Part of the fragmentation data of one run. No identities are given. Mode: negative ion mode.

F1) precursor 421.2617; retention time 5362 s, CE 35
107.0449 Th / 44
107.0480 Th / 33
107.0507 Th / 30
140.8192 Th / 33
160.1292 Th / 78
187.2393 Th / 35
304.9705 Th / 49
304.9966 Th / 37
305.0272 Th / 35
334.1552 Th / 37
334.1895 Th / 68
339.2328 Th / 90
357.2451 Th / 100
378.1561 Th / 35
378.3955 Th / 33
388.8575 Th / 33
388.8914 Th / 42
388.9108 Th / 36
389.1009 Th / 35
405.9019 Th / 32

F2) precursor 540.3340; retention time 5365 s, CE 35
243.8655 Th / 2
449.6921 Th / 3
450.5080 Th / 4
465.4422 Th / 3
480.3100 Th / 100
481.1400 Th / 7
483.0757 Th / 3
517.3461 Th / 3
519.2171 Th / 8
519.9749 Th / 3
523.0878 Th / 2
523.3104 Th / 3

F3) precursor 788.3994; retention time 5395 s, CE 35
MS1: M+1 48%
214.8349 Th / 20
243.1563 Th / 20
263.1658 Th / 19
332.7931 Th / 22
399.9428 Th / 19
433.0481 Th / 31
480.2867 Th / 26
480.4244 Th / 26
480.8221 Th / 21
482.1051 Th / 43
483.7292 Th / 43
494.5801 Th / 22
517.3434 Th / 24
517.4078 Th / 21
518.8375 Th / 52
519.2164 Th / 100
519.3458 Th / 20
519.5837 Th / 34
520.3431 Th / 22
539.8805 Th / 18
559.9333 Th / 21
560.3293 Th / 73
561.2041 Th / 43
562.0782 Th / 81
562.5225 Th / 33
562.9604 Th / 54
563.8417 Th / 52
611.8505 Th / 24
612.6566 Th / 23
632.3013 Th / 19
658.1575 Th / 19
661.0782 Th / 19
661.6681 Th / 22
690.9624 Th / 65
747.0864 Th / 70
750.4593 Th / 22

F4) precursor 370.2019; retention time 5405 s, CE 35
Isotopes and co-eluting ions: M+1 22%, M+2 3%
118.0107 Th / 17
141.9631 Th / 13
149.1875 Th / 12
149.1971 Th / 13
190.9516 Th / 12
190.9559 Th / 11
195.8909 Th / 17
198.1631 Th / 13
198.1928 Th / 11
253.8356 Th / 11
298.9448 Th / 14
305.9938 Th / 12
306.0600 Th / 11
315.7408 Th / 18
317.8297 Th / 15
325.1622 Th / 37
335.2033 Th / 13
352.8588 Th / 32
353.2152 Th / 100

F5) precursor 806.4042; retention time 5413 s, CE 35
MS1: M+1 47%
230.8117 Th / 25
246.8857 Th / 16
262.2649 Th / 33
266.7232 Th / 15
278.0338 Th / 14
283.7694 Th / 14
362.3234 Th / 17
362.4141 Th / 15
511.3557 Th / 16
518.8431 Th / 51
519.2178 Th / 50
520.7206 Th / 41
527.9617 Th / 16
528.1263 Th / 16
541.1578 Th / 17
561.2005 Th / 62
561.3287 Th / 14
561.6428 Th / 26
561.7477 Th / 16
562.0774 Th / 73
563.8395 Th / 58
580.6915 Th / 18
592.5291 Th / 14
593.1119 Th / 15
612.6507 Th / 86
612.7643 Th / 19
614.7465 Th / 100
662.9316 Th / 17
689.1707 Th / 17
689.2979 Th / 16
690.9258 Th / 54
746.8964 Th / 14
747.2598 Th / 14
749.4116 Th / 15
750.2109 Th / 82
759.4976 Th / 31

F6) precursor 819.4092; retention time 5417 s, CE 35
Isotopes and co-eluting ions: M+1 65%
227.9818 Th / 23
231.0074 Th / 31
231.0370 Th / 22
246.1470 Th / 22
251.2609 Th / 34
290.9336 Th / 41
327.0464 Th / 27
371.2836 Th / 26
412.4478 Th / 38
459.8839 Th / 27
469.1315 Th / 22
481.1405 Th / 46
482.1033 Th / 43
482.4327 Th / 56
502.5235 Th / 58
517.7235 Th / 47
518.8430 Th / 57
543.5366 Th / 27
549.8969 Th / 23
560.3269 Th / 72
561.2027 Th / 100
562.0818 Th / 81
593.9195 Th / 29
610.3542 Th / 35
610.5788 Th / 95
612.6520 Th / 96
614.1876 Th / 51
671.9755 Th / 43
673.2281 Th / 52
679.5873 Th / 22
690.9523 Th / 82
704.3486 Th / 23
745.5657 Th / 32
747.1060 Th / 55
749.4578 Th / 23
749.5877 Th / 35

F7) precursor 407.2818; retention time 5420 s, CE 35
329.2527 Th / 3
343.2675 Th / 12
389.2555 Th / 100

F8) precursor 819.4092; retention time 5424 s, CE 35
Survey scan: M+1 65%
233.1521 Th / 21
348.9276 Th / 24
362.8265 Th / 21
375.6930 Th / 28
380.2623 Th / 21
422.9666 Th / 19
425.2248 Th / 34
431.1920 Th / 27
449.6516 Th / 25
449.9444 Th / 37
481.1384 Th / 66
483.7271 Th / 45
502.5322 Th / 39
516.9796 Th / 66
518.1004 Th / 27
520.0976 Th / 25
535.9715 Th / 19
559.4600 Th / 50
559.7832 Th / 20
559.8992 Th / 27
560.3270 Th / 48
560.7534 Th / 21
562.9628 Th / 100
563.8382 Th / 38
610.5784 Th / 31
612.6496 Th / 55
613.7028 Th / 20
614.7451 Th / 86
674.4854 Th / 37
690.8036 Th / 20
690.9763 Th / 65
691.1768 Th / 20
747.1030 Th / 78
750.2120 Th / 55
751.4834 Th / 26
789.6912 Th / 37

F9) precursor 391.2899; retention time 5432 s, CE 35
141.9185 Th / 6
143.1090 Th / 7
164.1843 Th / 7
216.9532 Th / 7
222.9512 Th / 6
222.9745 Th / 7
232.9986 Th / 8
245.2056 Th / 6
245.2415 Th / 6
251.2664 Th / 14
271.7820 Th / 8
308.8470 Th / 6
308.9056 Th / 9
344.9360 Th / 6
345.0165 Th / 9
345.0607 Th / 8
345.2831 Th / 100
353.9387 Th / 7

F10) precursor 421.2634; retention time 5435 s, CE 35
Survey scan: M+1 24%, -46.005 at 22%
152.8184 Th / 81
153.0990 Th / 76
156.0110 Th / 82
163.8839 Th / 91
163.8918 Th / 70
163.9071 Th / 94
188.1959 Th / 78
188.2097 Th / 59
241.2711 Th / 61
274.0955 Th / 66
274.3133 Th / 65
325.1499 Th / 79
325.2555 Th / 62
325.2730 Th / 100
352.8113 Th / 73
352.9284 Th / 78
357.2146 Th / 90
357.2404 Th / 84
357.3925 Th / 73
367.2359 Th / 76
367.3330 Th / 60
395.6940 Th / 70
411.0187 Th / 75
411.0746 Th / 89

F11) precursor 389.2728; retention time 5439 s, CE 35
108.1105 Th / 9
108.1135 Th / 8
108.1193 Th / 11
108.1217 Th / 11
110.8921 Th / 7
118.0190 Th / 9
118.0252 Th / 9
119.9839 Th / 8
127.0853 Th / 8
198.0508 Th / 7
212.0327 Th / 8
263.2295 Th / 18
280.7636 Th / 7
280.7954 Th / 7
280.8656 Th / 7
285.1016 Th / 16
327.7477 Th / 8
327.7628 Th / 10
327.7860 Th / 10
339.6526 Th / 8
371.1784 Th / 8
371.2441 Th / 100
371.2843 Th / 7
372.2466 Th / 18
372.6967 Th / 7
372.8065 Th / 7
372.8162 Th / 7

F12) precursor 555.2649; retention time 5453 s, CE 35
169.8383 Th / 33
194.1936 Th / 37
194.2145 Th / 36
254.7842 Th / 29
257.1893 Th / 37
286.7191 Th / 34
286.7724 Th / 27
368.4139 Th / 31
369.3235 Th / 32
369.3814 Th / 30
383.1873 Th / 34
399.2645 Th / 33
445.7268 Th / 30
447.1905 Th / 29
450.3196 Th / 29
450.5049 Th / 71
450.7922 Th / 49
482.1089 Th / 87
502.4972 Th / 62
517.0986 Th / 42
517.6034 Th / 35
518.7547 Th / 25
518.8409 Th / 67
519.1315 Th / 26
519.2171 Th / 76
519.2924 Th / 100
519.3506 Th / 46
519.3998 Th / 25
520.7114 Th / 81
527.9179 Th / 44

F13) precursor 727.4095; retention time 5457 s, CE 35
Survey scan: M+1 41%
244.2950 Th / 21
307.0846 Th / 22
325.1476 Th / 27
364.3329 Th / 20
403.1551 Th / 28
405.4483 Th / 26
415.1227 Th / 19
472.5331 Th / 26
479.8565 Th / 41
480.1744 Th / 29
481.1416 Th / 58
483.0751 Th / 37
483.7306 Th / 42
495.8587 Th / 20
502.5001 Th / 47
516.8588 Th / 23
516.9782 Th / 56
517.3615 Th / 23
518.0941 Th / 32
518.3277 Th / 21
518.4684 Th / 20
518.8423 Th / 33
519.2200 Th / 70
519.5845 Th / 35
520.8387 Th / 21
520.9684 Th / 28
542.0617 Th / 23
612.6503 Th / 65
613.7009 Th / 23
613.9390 Th / 23
614.7455 Th / 100
673.2309 Th / 41
674.4802 Th / 26
675.6324 Th / 19
675.7492 Th / 39
690.9249 Th / 52

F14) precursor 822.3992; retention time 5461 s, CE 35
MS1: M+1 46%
260.2245 Th / 6
327.7621 Th / 6
481.1366 Th / 13
483.7258 Th / 10
502.5239 Th / 12
516.9776 Th / 9
517.3447 Th / 11
517.4718 Th / 7
518.8436 Th / 15
519.2173 Th / 32
527.5446 Th / 7
559.4520 Th / 12
560.7375 Th / 10
561.1995 Th / 21
562.9570 Th / 25
563.8486 Th / 13
612.3025 Th / 6
612.6570 Th / 8
673.2250 Th / 12
675.7626 Th / 11
675.8744 Th / 6
676.0112 Th / 9
690.9430 Th / 13
726.4123 Th / 43
727.4121 Th / 13
744.0362 Th / 7
744.2606 Th / 6
744.4224 Th / 76
745.4355 Th / 16
749.4457 Th / 7
750.2163 Th / 26
770.4045 Th / 10
778.4124 Th / 100
778.7810 Th / 7
779.4156 Th / 22
804.3845 Th / 12

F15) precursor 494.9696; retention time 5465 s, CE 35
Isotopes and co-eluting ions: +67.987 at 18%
255.2333 Th / 9
354.1333 Th / 2
430.9741 Th / 100
450.5063 Th / 2
482.1053 Th / 3
483.0790 Th / 4

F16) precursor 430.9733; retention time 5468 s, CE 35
113.9559 Th / 8
114.0363 Th / 14
124.8874 Th / 12
124.9027 Th / 8
133.0850 Th / 9
133.9443 Th / 15
139.1069 Th / 11
139.1152 Th / 12
144.9297 Th / 12
165.1446 Th / 9
165.1627 Th / 10
166.1579 Th / 11
167.9143 Th / 9
167.9585 Th / 9
168.9894 Th / 100
170.8890 Th / 9
176.9322 Th / 11
201.9300 Th / 8
201.9481 Th / 11
201.9991 Th / 11
202.0164 Th / 12
202.9108 Th / 8
204.2192 Th / 8
204.2324 Th / 9
204.2560 Th / 9
232.0810 Th / 11
232.1648 Th / 9
251.2632 Th / 19
280.9162 Th / 8
280.9836 Th / 68
299.1711 Th / 10
306.8229 Th / 16
306.8948 Th / 11
312.1728 Th / 8
337.7520 Th / 10
386.2643 Th / 10

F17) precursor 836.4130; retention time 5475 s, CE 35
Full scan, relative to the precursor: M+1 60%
232.9685 Th / 21
239.9960 Th / 20
241.7910 Th / 21
401.9084 Th / 21
402.0060 Th / 25
408.3235 Th / 19
475.9353 Th / 29
480.1774 Th / 28
480.7200 Th / 19
483.7248 Th / 31
502.4519 Th / 21
502.4962 Th / 32
502.6111 Th / 19
517.3182 Th / 20
517.9681 Th / 19
518.4672 Th / 26
518.8420 Th / 48
529.8676 Th / 31
532.8572 Th / 21
552.5548 Th / 20
553.2242 Th / 22
560.3260 Th / 72
561.0884 Th / 20
561.1972 Th / 54
562.9568 Th / 100
563.8399 Th / 47
610.1882 Th / 23
610.5719 Th / 58
612.3211 Th / 20
612.6515 Th / 89
673.2247 Th / 58
706.1837 Th / 19
706.2725 Th / 19
746.9911 Th / 21
747.1077 Th / 43
747.2750 Th / 24

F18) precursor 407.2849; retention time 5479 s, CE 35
329.2525 Th / 2
343.2674 Th / 13
389.2554 Th / 100

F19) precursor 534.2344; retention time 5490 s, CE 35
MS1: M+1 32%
176.9064 Th / 12
176.9269 Th / 14
222.1239 Th / 17
222.1423 Th / 16
247.7362 Th / 20
259.8090 Th / 15
392.4254 Th / 15
420.2422 Th / 17
445.7977 Th / 16
445.8744 Th / 16
445.9778 Th / 13
448.1451 Th / 17
448.2234 Th / 17
448.3980 Th / 13
448.4930 Th / 13
448.5471 Th / 25
462.6754 Th / 20
462.7138 Th / 20
480.9236 Th / 18
481.1376 Th / 18
481.3321 Th / 21
481.7995 Th / 16
482.0379 Th / 14
483.7283 Th / 47
507.7570 Th / 15
516.4762 Th / 17
516.6945 Th / 13
516.9246 Th / 15
516.9771 Th / 71
517.6086 Th / 22
518.4703 Th / 37
518.8419 Th / 58
518.9832 Th / 16
519.2213 Th / 100

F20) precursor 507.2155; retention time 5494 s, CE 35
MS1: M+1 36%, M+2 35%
125.1282 Th / 27
125.1446 Th / 21
136.9578 Th / 40
143.0161 Th / 22
143.0185 Th / 27
143.0270 Th / 27
155.0132 Th / 21
159.0000 Th / 21
167.8046 Th / 22
266.0914 Th / 26
266.1240 Th / 26
266.1422 Th / 22
279.2440 Th / 22
282.2383 Th / 29
282.2576 Th / 24
325.1472 Th / 54
325.2509 Th / 24
414.1470 Th / 20
424.9547 Th / 27
437.0915 Th / 21
437.2676 Th / 21
442.0703 Th / 20
448.6795 Th / 41
464.4184 Th / 25
464.5082 Th / 20
465.9364 Th / 22
480.9380 Th / 31
481.1386 Th / 100
488.9743 Th / 25
489.0306 Th / 35
492.9032 Th / 25
493.0530 Th / 29
493.1046 Th / 20
493.3871 Th / 22
493.4376 Th / 22
493.5474 Th / 26

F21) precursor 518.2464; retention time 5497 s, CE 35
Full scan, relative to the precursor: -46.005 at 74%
148.1648 Th / 27
148.1909 Th / 37
180.9046 Th / 25
180.9129 Th / 31
224.2313 Th / 66
249.1410 Th / 26
252.1475 Th / 54
266.7991 Th / 30
325.1435 Th / 44
332.1740 Th / 39
425.1360 Th / 29
425.2085 Th / 43
425.2520 Th / 27
425.4140 Th / 33
434.3262 Th / 33
434.5237 Th / 36
438.1139 Th / 31
450.5121 Th / 64
480.1719 Th / 61
480.2869 Th / 33
480.5018 Th / 46
481.4598 Th / 75
481.7857 Th / 53
483.5131 Th / 33
483.7256 Th / 100
494.1430 Th / 48
494.2225 Th / 29
494.3761 Th / 27
500.5182 Th / 31
500.6888 Th / 36
502.3698 Th / 31
502.4902 Th / 44
513.1969 Th / 32
514.7047 Th / 64
516.7307 Th / 35

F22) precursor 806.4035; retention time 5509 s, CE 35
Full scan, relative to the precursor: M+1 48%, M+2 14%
228.1929 Th / 16
228.2094 Th / 17
278.1373 Th / 17
325.1630 Th / 27
356.9159 Th / 19
407.4123 Th / 16
459.4660 Th / 18
461.8799 Th / 16
481.1410 Th / 44
494.8790 Th / 19
499.2704 Th / 19
516.9750 Th / 35
520.3429 Th / 23
525.7291 Th / 17
552.7651 Th / 51
553.0123 Th / 18
561.1974 Th / 61
561.6358 Th / 20
562.0818 Th / 72
562.5178 Th / 36
562.9062 Th / 15
562.9592 Th / 100
563.8400 Th / 43
573.0426 Th / 23
610.5774 Th / 52
612.6497 Th / 91
612.7380 Th / 20
614.1749 Th / 74
690.9506 Th / 45
758.1167 Th / 17
758.9586 Th / 18
759.0848 Th / 18
759.3165 Th / 18
795.4704 Th / 18
796.0374 Th / 19
799.6495 Th / 17

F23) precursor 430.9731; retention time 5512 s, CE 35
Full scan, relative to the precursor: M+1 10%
105.9486 Th / 3
123.1187 Th / 3
123.1339 Th / 5
135.8251 Th / 4
142.1137 Th / 7
148.1611 Th / 4
152.1075 Th / 5
164.9411 Th / 3
167.1992 Th / 4
168.9632 Th / 3
168.9894 Th / 100
169.0281 Th / 3
177.9530 Th / 5
217.7894 Th / 3
235.9671 Th / 4
236.0197 Th / 3
256.7264 Th / 3
262.8082 Th / 3
262.9910 Th / 3
276.8301 Th / 3
276.8560 Th / 3
280.9834 Th / 79
290.1943 Th / 3
305.7536 Th / 8
325.1523 Th / 8
363.2911 Th / 3
389.4212 Th / 4
399.1923 Th / 9
430.9770 Th / 6

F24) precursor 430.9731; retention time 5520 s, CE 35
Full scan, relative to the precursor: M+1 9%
138.8629 Th / 3
146.8246 Th / 4
156.0398 Th / 3
156.0615 Th / 3
168.9894 Th / 100
176.0794 Th / 5
176.1009 Th / 4
186.9767 Th / 3
187.0217 Th / 3
187.0288 Th / 5
192.0737 Th / 4
226.2224 Th / 4
252.7914 Th / 3
276.1337 Th / 4
276.1584 Th / 4
280.8723 Th / 4
280.9834 Th / 62
346.0791 Th / 4
346.3129 Th / 4
404.2642 Th / 4
404.3236 Th / 3
410.2146 Th / 4
410.3325 Th / 6
429.2444 Th / 4

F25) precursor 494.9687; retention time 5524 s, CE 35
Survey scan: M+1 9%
430.9739 Th / 100

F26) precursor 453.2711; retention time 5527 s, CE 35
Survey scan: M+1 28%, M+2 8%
407.2658 Th / 100
435.2592 Th / 3

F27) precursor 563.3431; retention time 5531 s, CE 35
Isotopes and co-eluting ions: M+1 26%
179.7995 Th / 19
239.7520 Th / 17
239.8083 Th / 21
247.7498 Th / 21
264.9262 Th / 17
269.0461 Th / 100
282.1276 Th / 18
325.1498 Th / 49
329.0763 Th / 27
423.0544 Th / 25
446.9987 Th / 37
447.6653 Th / 37
463.7380 Th / 21
463.9323 Th / 22
479.8563 Th / 56
482.1064 Th / 35
502.4030 Th / 18
502.5033 Th / 44
515.6138 Th / 25
516.7606 Th / 21
517.1150 Th / 18
517.1893 Th / 23
517.3403 Th / 71
517.4058 Th / 24
517.7197 Th / 56
518.8464 Th / 31
518.9648 Th / 27
519.2167 Th / 88
519.4438 Th / 19
519.5912 Th / 33
520.0767 Th / 18
520.3323 Th / 39
520.4957 Th / 19
527.4045 Th / 28
538.1583 Th / 23
538.3143 Th / 29

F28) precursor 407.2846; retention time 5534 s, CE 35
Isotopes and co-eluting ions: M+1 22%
329.2516 Th / 2
343.2675 Th / 16
389.2553 Th / 100

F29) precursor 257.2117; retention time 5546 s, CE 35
83.0719 Th / 100
85.9235 Th / 43
96.0532 Th / 69
96.0556 Th / 50
115.9085 Th / 43
125.0505 Th / 77
131.9469 Th / 46
131.9557 Th / 74
146.8475 Th / 76
146.8626 Th / 56
146.8690 Th / 49
147.9785 Th / 50
209.0848 Th / 64
209.0984 Th / 74
228.7574 Th / 81
228.7694 Th / 54
251.1701 Th / 48

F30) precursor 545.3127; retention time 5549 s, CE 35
150.8488 Th / 13
163.0089 Th / 11
171.1612 Th / 15
174.9487 Th / 17
289.8450 Th / 32
290.9199 Th / 22
325.1425 Th / 17
330.8892 Th / 13
394.8150 Th / 31
397.1612 Th / 12
453.2645 Th / 27
471.2761 Th / 56
471.3507 Th / 14
471.3676 Th / 13
479.8567 Th / 41
479.9396 Th / 11
481.0000 Th / 13
481.2090 Th / 13
483.0731 Th / 46
490.7178 Th / 15
490.9450 Th / 23
497.4686 Th / 11
497.7777 Th / 11
510.9839 Th / 11
516.6033 Th / 15
516.7319 Th / 12
516.8036 Th / 15
516.9811 Th / 57
517.3522 Th / 23
518.8417 Th / 30
519.0696 Th / 12
519.2167 Th / 100
520.0938 Th / 26
536.0558 Th / 14
536.2434 Th / 14

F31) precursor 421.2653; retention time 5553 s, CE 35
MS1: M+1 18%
109.9597 Th / 36
120.9494 Th / 41
135.1547 Th / 36
137.0350 Th / 45
175.9675 Th / 37
175.9742 Th / 34
189.8839 Th / 41
202.8916 Th / 35
216.8320 Th / 40
228.0039 Th / 50
228.8214 Th / 49
228.8950 Th / 37
238.8196 Th / 40
250.9342 Th / 42
260.0450 Th / 37
260.0868 Th / 40
260.1427 Th / 34
276.2120 Th / 34
276.3232 Th / 41
302.0547 Th / 32
302.0902 Th / 35
325.1497 Th / 64
327.7657 Th / 53
331.0078 Th / 34
331.0192 Th / 35
331.0486 Th / 52
345.9478 Th / 42
346.0412 Th / 48
367.6839 Th / 36
367.7953 Th / 36
394.8247 Th / 100
404.2174 Th / 54
410.6852 Th / 35
410.8287 Th / 34

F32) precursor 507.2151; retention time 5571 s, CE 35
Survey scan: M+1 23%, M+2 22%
128.0283 Th / 65
128.0317 Th / 31
144.9452 Th / 29
144.9496 Th / 36
144.9572 Th / 27
154.1612 Th / 35
155.8178 Th / 48
178.1202 Th / 48
178.1439 Th / 29
209.8330 Th / 28
209.8429 Th / 39
267.9442 Th / 37
373.3844 Th / 45
429.2144 Th / 35
429.2747 Th / 48
465.4053 Th / 65
469.0897 Th / 36
479.8510 Th / 78
479.9304 Th / 34
481.3051 Th / 29
482.1091 Th / 93
482.4299 Th / 83
483.4679 Th / 36
483.7234 Th / 100
488.8208 Th / 36
489.1032 Th / 37
489.2013 Th / 44
502.9820 Th / 43
503.1206 Th / 32
503.2108 Th / 33

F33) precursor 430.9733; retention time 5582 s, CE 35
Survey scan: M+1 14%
160.2062 Th / 31
163.8846 Th / 68
168.9892 Th / 100
169.9618 Th / 65
174.2007 Th / 31
174.2104 Th / 35
203.9664 Th / 29
203.9955 Th / 32
208.1896 Th / 35
208.2215 Th / 30
213.9814 Th / 34
213.9944 Th / 38
273.7331 Th / 50
273.8432 Th / 48
330.2293 Th / 28
340.9870 Th / 46
345.9423 Th / 33
356.6823 Th / 37
356.8596 Th / 31
396.8683 Th / 43
424.9314 Th / 57
425.2110 Th / 44
425.2547 Th / 46
425.2994 Th / 38

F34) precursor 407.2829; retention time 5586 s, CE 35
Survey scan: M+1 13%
329.2503 Th / 2
343.2675 Th / 14
389.2553 Th / 100

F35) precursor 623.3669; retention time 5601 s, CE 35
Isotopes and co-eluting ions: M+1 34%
182.0644 Th / 12
215.0924 Th / 12
258.9729 Th / 13
260.0457 Th / 13
295.3238 Th / 17
325.1262 Th / 15
325.1626 Th / 31
375.9379 Th / 20
451.2801 Th / 14
460.7205 Th / 14
480.2678 Th / 13
480.3118 Th / 100
483.9531 Th / 12
497.6924 Th / 16
498.7504 Th / 13
503.9640 Th / 16
517.4710 Th / 12
517.5833 Th / 16
517.8584 Th / 18
519.2148 Th / 74
519.5894 Th / 23
560.3306 Th / 46
561.0197 Th / 13
561.2036 Th / 46
561.6415 Th / 22
562.0786 Th / 65
562.5244 Th / 22
562.9543 Th / 65
563.8409 Th / 35
589.3978 Th / 15
597.3588 Th / 14
597.4705 Th / 14
610.5723 Th / 42
611.6025 Th / 17
611.9890 Th / 20
614.1956 Th / 22

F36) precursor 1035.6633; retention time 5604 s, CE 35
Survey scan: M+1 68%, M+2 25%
354.9312 Th / 26
374.9030 Th / 21
416.8705 Th / 20
451.1057 Th / 17
451.1710 Th / 16
481.1387 Th / 55
516.9771 Th / 49
517.3431 Th / 18
517.7915 Th / 17
517.9780 Th / 22
518.4703 Th / 26
518.8480 Th / 37
518.9730 Th / 22
519.2196 Th / 36
520.2186 Th / 41
560.1155 Th / 22
560.3247 Th / 55
561.1988 Th / 64
561.7994 Th / 17
562.0792 Th / 52
612.4369 Th / 18
612.6503 Th / 85
614.1732 Th / 64
630.8027 Th / 15
631.0679 Th / 15
690.9521 Th / 45
747.0997 Th / 65
748.1917 Th / 15
750.2215 Th / 40
779.5521 Th / 33
798.6121 Th / 20
841.1434 Th / 34
846.0735 Th / 46
866.3842 Th / 16
959.6897 Th / 71
962.2640 Th / 100

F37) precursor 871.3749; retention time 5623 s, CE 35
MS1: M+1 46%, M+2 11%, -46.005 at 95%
273.7809 Th / 20
281.2268 Th / 25
344.0845 Th / 20
481.1407 Th / 54
506.1177 Th / 19
516.5913 Th / 20
516.9799 Th / 56
517.0927 Th / 22
517.8462 Th / 18
518.4701 Th / 55
519.2184 Th / 97
520.5591 Th / 23
520.7167 Th / 24
560.3290 Th / 48
560.7692 Th / 22
561.2044 Th / 73
562.0765 Th / 84
562.1780 Th / 18
562.7555 Th / 26
562.9570 Th / 98
563.8419 Th / 47
566.7477 Th / 19
610.5746 Th / 41
613.6965 Th / 35
614.1691 Th / 66
614.7468 Th / 100
615.7983 Th / 41
673.2324 Th / 36
674.4949 Th / 34
677.0262 Th / 87
677.3138 Th / 27
696.1315 Th / 30
750.2190 Th / 46
811.2274 Th / 40
844.7880 Th / 17
845.0530 Th / 26

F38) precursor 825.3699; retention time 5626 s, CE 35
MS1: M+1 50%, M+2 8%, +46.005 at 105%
251.2569 Th / 32
252.9843 Th / 18
263.7859 Th / 18
269.0454 Th / 58
292.2144 Th / 16
323.9768 Th / 28
369.9031 Th / 16
425.1572 Th / 26
450.5034 Th / 34
453.8371 Th / 16
468.1616 Th / 28
468.3053 Th / 17
479.8534 Th / 35
482.1092 Th / 48
482.9231 Th / 18
483.0693 Th / 19
518.8444 Th / 23
519.2182 Th / 96
542.7807 Th / 16
542.9935 Th / 16
553.1359 Th / 18
560.3312 Th / 55
562.0748 Th / 55
562.9570 Th / 90
563.1487 Th / 27
569.0629 Th / 19
610.5695 Th / 48
613.6833 Th / 19
614.7476 Th / 100
614.9454 Th / 17
615.2763 Th / 16
671.9754 Th / 31
677.0263 Th / 63
690.9355 Th / 40
696.6180 Th / 17
768.4406 Th / 23

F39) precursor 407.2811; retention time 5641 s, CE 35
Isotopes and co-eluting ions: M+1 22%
329.2524 Th / 3
343.2675 Th / 13
389.2552 Th / 100

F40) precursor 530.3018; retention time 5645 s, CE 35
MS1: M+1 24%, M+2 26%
145.0410 Th / 13
145.0506 Th / 21
218.9476 Th / 15
243.8136 Th / 25
243.8695 Th / 18
256.9866 Th / 19
257.0072 Th / 20
346.3248 Th / 16
420.3277 Th / 27
421.3913 Th / 16
421.4725 Th / 14
427.1179 Th / 15
434.9397 Th / 15
440.1393 Th / 17
465.4231 Th / 18
465.5052 Th / 21
481.1359 Th / 60
483.0834 Th / 51
483.1833 Th / 14
483.7167 Th / 36
512.9594 Th / 16
513.0448 Th / 17
513.2051 Th / 20
516.7304 Th / 13
516.8570 Th / 14
517.2431 Th / 14
517.3538 Th / 20
517.9622 Th / 23
518.0994 Th / 38
518.2087 Th / 15
519.2140 Th / 100
519.2827 Th / 19
519.9656 Th / 17
520.3059 Th / 29
520.3380 Th / 34
526.3304 Th / 23

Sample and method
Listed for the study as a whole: Petroselinum crispum, blank sample
Acquired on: LTQ-FT (Thermo Fisher Scientific)
Sample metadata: tissue: root; organism: Petroselinum crispum; cultivar: Paramount; treatment: cultivation shelf grown
Study: LC-MS analysis of parsley
Repository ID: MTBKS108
